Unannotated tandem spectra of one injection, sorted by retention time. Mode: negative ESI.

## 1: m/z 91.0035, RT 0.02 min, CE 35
72.6998 100; 51.1084 93

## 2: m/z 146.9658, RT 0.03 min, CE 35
102.9484 11; 61.9880 100; 58.9586 19; 56.9428 4

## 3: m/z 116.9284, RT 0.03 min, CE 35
116.9282 84; 99.9254 100; 73.0290 43; 58.9765 11

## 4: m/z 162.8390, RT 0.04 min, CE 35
128.0608 87; 125.0347 77; 95.8578 96; 81.9224 76; 63.9399 76; 61.9879 100; 60.0086 69; 58.9687 72

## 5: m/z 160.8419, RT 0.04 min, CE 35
135.8468 59; 100.8775 50; 94.0167 45; 87.0797 52; 79.0746 44; 61.9879 100

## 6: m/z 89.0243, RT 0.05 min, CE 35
89.0242 100; 85.6734 22; 78.4653 20; 68.3182 19; 66.0932 20; 63.9434 18; 61.5674 20; 53.5565 21; 51.7787 20

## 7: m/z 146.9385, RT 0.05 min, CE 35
102.9485 11; 87.9248 4; 61.9881 100; 58.9586 8

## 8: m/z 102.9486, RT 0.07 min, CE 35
85.8135 100; 81.4790 85; 79.6451 89; 76.1796 98; 59.0176 89

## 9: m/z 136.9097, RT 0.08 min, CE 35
95.0536 58; 93.0586 62; 93.0341 100; 92.9196 67; 86.9102 57; 76.9580 54

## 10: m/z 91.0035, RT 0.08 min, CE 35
77.1766 64; 69.0864 77; 63.1333 64; 60.8375 100

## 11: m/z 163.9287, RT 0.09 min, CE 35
129.3815 42; 117.2450 47; 104.4858 44; 92.3698 42; 61.9881 100; 51.1057 43

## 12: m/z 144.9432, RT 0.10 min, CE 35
116.0729 98; 97.8786 99; 88.9969 77; 69.0858 97; 52.9969 100

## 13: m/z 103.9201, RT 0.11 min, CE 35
103.9198 100; 100.9198 69; 73.3252 70; 69.8243 66; 68.1672 65; 63.1773 70; 50.2614 68

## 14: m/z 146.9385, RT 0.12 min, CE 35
61.9880 100

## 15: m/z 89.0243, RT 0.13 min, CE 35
89.0239 100; 79.2229 27; 72.0302 29

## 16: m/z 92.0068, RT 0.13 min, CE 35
80.0794 75; 68.2244 71; 59.7367 100; 56.6746 77; 52.9149 84

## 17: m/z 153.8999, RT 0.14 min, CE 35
151.6393 71; 146.6825 73; 124.8600 78; 100.2763 73; 93.5872 100; 92.2492 86; 75.8465 71; 66.3842 75; 57.5250 69

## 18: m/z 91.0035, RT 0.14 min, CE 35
88.0960 93; 83.0702 90; 71.8048 89; 70.3322 85; 55.1947 100

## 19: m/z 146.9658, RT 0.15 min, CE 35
61.9881 100

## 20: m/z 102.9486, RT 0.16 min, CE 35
89.5981 98; 80.8303 100; 73.2692 94; 71.0625 99; 68.2516 88; 64.2374 81

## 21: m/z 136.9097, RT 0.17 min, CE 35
105.6853 55; 97.1411 54; 95.3353 59; 94.4034 54; 93.0341 100; 87.2404 54; 77.3382 60; 69.9023 64; 67.5032 57; 59.7357 59

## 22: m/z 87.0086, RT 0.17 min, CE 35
87.0082 100; 81.5959 71; 76.0440 69; 64.2054 70; 53.2038 84

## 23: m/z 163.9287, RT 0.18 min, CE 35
143.8780 46; 90.6411 51; 81.8739 46; 62.5123 48; 62.2214 48; 61.9879 100; 60.7395 54; 57.5465 46; 51.2153 50

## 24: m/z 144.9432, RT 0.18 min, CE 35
114.9394 100; 100.9333 77; 96.2307 85; 88.7111 84; 75.0386 99; 61.2063 82; 54.3172 81

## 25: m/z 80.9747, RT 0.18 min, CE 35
52.7894 100

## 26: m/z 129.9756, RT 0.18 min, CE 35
61.9880 100

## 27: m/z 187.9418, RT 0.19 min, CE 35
159.8784 26; 141.8677 100; 61.9881 39

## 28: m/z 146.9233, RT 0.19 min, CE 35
61.9881 100

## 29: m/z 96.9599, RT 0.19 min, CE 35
96.9598 100; 79.9571 69; 78.9588 77; 76.9255 6

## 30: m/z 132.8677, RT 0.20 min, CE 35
132.8673 100; 88.0490 21; 75.8977 22; 52.9763 20

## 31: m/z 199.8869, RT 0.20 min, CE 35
155.8963 39; 150.0116 20; 150.0050 19; 149.9985 26; 143.9090 26; 109.9033 20; 61.9881 100

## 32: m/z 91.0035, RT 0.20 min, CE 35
65.6588 87; 56.1714 100; 51.4219 89

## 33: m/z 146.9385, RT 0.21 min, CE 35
61.9881 100

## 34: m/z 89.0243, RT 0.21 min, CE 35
89.0240 100; 83.2172 19; 82.8524 19; 78.4329 23; 53.7775 21; 51.7790 23

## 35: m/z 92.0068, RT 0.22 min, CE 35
90.3711 84; 85.3443 100; 81.1718 87; 76.1207 80; 74.9879 84; 62.7339 87; 62.7147 78

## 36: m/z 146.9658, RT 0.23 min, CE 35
61.9881 100

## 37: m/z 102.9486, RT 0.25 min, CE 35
92.7148 92; 90.2276 100; 59.3626 94; 57.8620 79

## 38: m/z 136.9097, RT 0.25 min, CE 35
109.0984 83; 99.9846 80; 93.0340 100; 76.9653 83

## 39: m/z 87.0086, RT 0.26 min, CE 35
83.5887 99; 75.5723 80; 73.9026 89; 69.8789 86; 60.6986 87; 56.1227 86; 56.1126 100; 51.7182 89

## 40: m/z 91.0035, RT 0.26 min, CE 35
81.9068 79; 81.5945 91; 81.3893 75; 75.9809 85; 74.5933 100; 71.2371 84; 61.7373 81; 58.8549 81; 58.7110 85; 51.4126 96

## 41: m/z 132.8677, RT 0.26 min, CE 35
132.8675 100; 90.1044 12; 87.0083 12; 84.9616 10; 58.9945 11

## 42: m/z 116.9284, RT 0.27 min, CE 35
116.9282 72; 99.9255 100; 73.0293 23; 66.0929 5; 58.0173 5

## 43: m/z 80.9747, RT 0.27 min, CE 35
74.4790 100; 60.9675 94; 59.5611 89; 50.4815 90; 50.4218 97

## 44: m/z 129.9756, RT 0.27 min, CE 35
61.9881 100

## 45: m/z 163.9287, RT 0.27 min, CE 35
151.9075 94; 130.0441 81; 99.8750 100; 67.9860 95; 66.0955 95; 61.9879 98

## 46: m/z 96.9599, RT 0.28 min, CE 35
96.9598 100; 85.1005 4; 79.9570 55; 78.9587 55

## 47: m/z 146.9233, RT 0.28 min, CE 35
61.9881 100

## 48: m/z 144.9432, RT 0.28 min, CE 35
110.6661 83; 104.6371 91; 102.5358 97; 98.4040 85; 92.2634 100; 78.4900 84; 59.9034 83; 59.3534 81; 54.9638 85

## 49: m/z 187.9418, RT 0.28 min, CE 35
159.8785 24; 141.8677 100; 61.9881 42

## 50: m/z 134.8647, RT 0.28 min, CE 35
134.8650 100; 89.0238 35; 82.8674 9; 74.9497 11; 61.0838 9

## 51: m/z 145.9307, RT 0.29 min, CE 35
140.9777 32; 83.8321 36; 70.8102 34; 70.0673 27; 66.7893 30; 64.1750 29; 61.9879 100; 60.4141 29; 55.2006 29; 51.7042 28

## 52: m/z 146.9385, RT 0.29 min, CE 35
61.9880 100

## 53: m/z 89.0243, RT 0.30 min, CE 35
89.0240 100; 74.0284 16; 72.1035 19; 71.0211 18; 51.9612 17; 50.0378 16

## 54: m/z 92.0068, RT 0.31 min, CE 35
80.6311 87; 66.7475 77; 54.1832 100; 52.3639 83; 51.1871 74

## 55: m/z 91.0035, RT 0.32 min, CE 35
79.8108 72; 76.3884 78; 73.7469 88; 65.6763 84; 62.6827 91; 61.0506 100; 57.8369 82; 56.9485 84

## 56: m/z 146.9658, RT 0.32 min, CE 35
61.9880 100

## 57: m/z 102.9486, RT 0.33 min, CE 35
99.5332 90; 92.4808 99; 73.5628 87; 67.4987 85; 66.1957 83; 65.3035 81; 61.0375 100; 59.6486 86; 52.3381 85

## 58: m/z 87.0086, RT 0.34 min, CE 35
87.0081 100; 80.6807 83; 76.8386 78; 73.9298 96; 66.8567 95; 66.1658 93; 59.6313 85; 52.2957 87

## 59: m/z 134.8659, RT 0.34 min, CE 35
134.8649 100; 130.1535 10; 110.3131 10; 101.1422 9; 90.4890 10; 89.0239 38; 86.8182 10; 76.1461 12; 57.3329 11; 55.1908 9

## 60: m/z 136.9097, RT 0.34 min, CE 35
93.0340 100; 92.6373 45; 90.5954 43; 80.7924 49; 78.4672 40; 59.4045 44; 50.4911 45

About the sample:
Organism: Vibrio cholerae
Mass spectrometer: Thermo Fusion Orbitrap
Sample: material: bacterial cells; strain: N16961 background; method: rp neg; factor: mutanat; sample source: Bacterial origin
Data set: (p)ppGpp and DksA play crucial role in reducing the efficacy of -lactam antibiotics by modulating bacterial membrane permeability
